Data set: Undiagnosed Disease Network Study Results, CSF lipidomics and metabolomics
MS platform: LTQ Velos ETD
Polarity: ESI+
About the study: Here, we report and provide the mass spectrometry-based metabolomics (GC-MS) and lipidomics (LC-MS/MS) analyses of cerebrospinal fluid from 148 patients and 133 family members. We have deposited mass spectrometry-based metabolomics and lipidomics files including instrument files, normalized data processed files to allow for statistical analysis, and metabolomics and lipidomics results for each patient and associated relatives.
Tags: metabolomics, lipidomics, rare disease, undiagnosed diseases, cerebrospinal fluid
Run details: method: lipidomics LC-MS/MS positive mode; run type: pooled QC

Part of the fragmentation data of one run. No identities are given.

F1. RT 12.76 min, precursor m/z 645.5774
abundant (25-100%): 645.0025; 645.7387

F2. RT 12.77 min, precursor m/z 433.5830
abundant (25-100%): 133.0786 | less abundant (5-25%): 359.3144; 372.6680; 402.1556; 415.4746; 416.2286 | low abundance (0-5%): 275.1497; 289.2143; 320.9303; 375.0804; 377.1482

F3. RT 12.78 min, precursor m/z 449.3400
abundant (25-100%): 93.0748; 95.0851; 96.9867; 110.0984; 118.0323; 128.9534; 149.0249; 161.2020; 166.0385; 169.0265; 174.9298; 197.1935; 233.8193; 276.0869; 312.3474; 365.3565; 413.0179; 445.2657

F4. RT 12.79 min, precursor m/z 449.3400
abundant (25-100%): 389.1497; 391.2138; 431.3109; 432.1981 | less abundant (5-25%): 98.9971; 141.1494; 142.1223; 169.0899; 279.1616; 288.9471; 290.2303; 291.1615; 307.2024; 309.2922; 345.2624; 349.3525; 361.2160; 365.0775; 375.1944; 390.3793; 393.2057; 403.2476; 405.1516; 413.1624; 414.1561; 417.2976; 430.6927; 433.0547

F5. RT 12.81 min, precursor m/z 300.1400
abundant (25-100%): 282.3206; 283.2393 | less abundant (5-25%): 169.2054; 215.1578; 223.2458; 240.2706; 242.1274; 243.2330; 254.2507; 258.1302; 258.9004; 268.2303 | low abundance (0-5%): 100.8523; 123.1319; 139.0297; 151.1393; 154.1763; 155.1382; 159.9996; 228.9168; 237.2190; 272.0977

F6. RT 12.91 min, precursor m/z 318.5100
abundant (25-100%): 95.1310; 157.1714; 300.3381; 301.1358 | less abundant (5-25%): 97.0621; 101.1008; 109.0624; 124.1593; 125.1430; 127.1336; 207.2647; 213.2223; 232.9039; 243.2403; 249.1955; 255.0222; 258.0091; 259.0279; 259.9572; 277.7967; 283.1000 | low abundance (0-5%): 112.1491; 141.1873; 236.1299; 262.8685; 274.2279

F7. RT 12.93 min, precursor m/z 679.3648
abundant (25-100%): 619.4316; 621.2988; 661.3675; 662.4016 | less abundant (5-25%): 335.2308; 463.3215; 477.3954; 493.2777; 521.4039; 535.3625; 549.1778; 577.4843; 587.3184; 591.3223; 594.0596; 595.0316; 597.2949; 600.4392; 605.1431; 616.6960; 617.4921; 623.9246; 634.9823; 635.8569; 643.5390; 644.1469; 647.2782; 663.1580

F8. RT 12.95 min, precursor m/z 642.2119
abundant (25-100%): 237.0798; 355.0704 | less abundant (5-25%): 223.0642; 267.0005; 281.0519; 285.0108; 299.0619; 341.0195; 354.0822; 359.0298; 429.0898 | low abundance (0-5%): 149.0447; 221.0844; 225.0442; 371.1023

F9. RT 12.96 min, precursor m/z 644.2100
abundant (25-100%): 373.0844; 595.1788 | less abundant (5-25%): 223.1086; 225.0595; 355.1317; 356.1148; 357.1256; 371.1171; 372.0912; 445.1049; 447.1147; 594.3287; 609.1508 | low abundance (0-5%): 224.1829; 446.1488; 579.1976

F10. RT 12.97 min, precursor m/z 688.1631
abundant (25-100%): 149.0452; 223.0645; 281.0519; 400.9856; 415.0376; 418.9965 | less abundant (5-25%): 147.0656; 221.0853; 225.0444; 285.0122; 299.0631; 326.9679; 341.0186; 344.9763; 355.0712; 359.0298; 387.1180; 460.9530; 475.0054; 489.0569 | low abundance (0-5%): 207.0312; 357.0522; 549.0176

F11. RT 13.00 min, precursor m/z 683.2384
abundant (25-100%): 594.9689; 623.0898; 625.3372; 665.2319 | less abundant (5-25%): 181.0641; 437.4944; 453.3584; 461.0299; 465.2695; 467.2666; 485.2327; 493.1993; 497.3125; 524.3090; 525.5190; 553.2980; 596.0719; 598.2395; 609.2804; 624.4387; 627.4174; 639.0900; 647.0840; 651.4127; 665.9304; 666.8383 | low abundance (0-5%): 357.0771; 606.6378

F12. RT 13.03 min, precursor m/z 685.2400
abundant (25-100%): 186.1436; 253.1658; 255.3167; 439.2346; 523.0923; 554.6461; 555.3948; 596.0450; 597.0710; 599.9575; 627.2198; 629.2957; 639.4750; 641.3179; 667.4092; 669.1554 | less abundant (5-25%): 261.2383; 335.3634; 343.4114; 357.1614; 367.1884; 371.1007; 431.3047; 440.4080; 485.0908; 539.3275; 595.0028; 598.1904
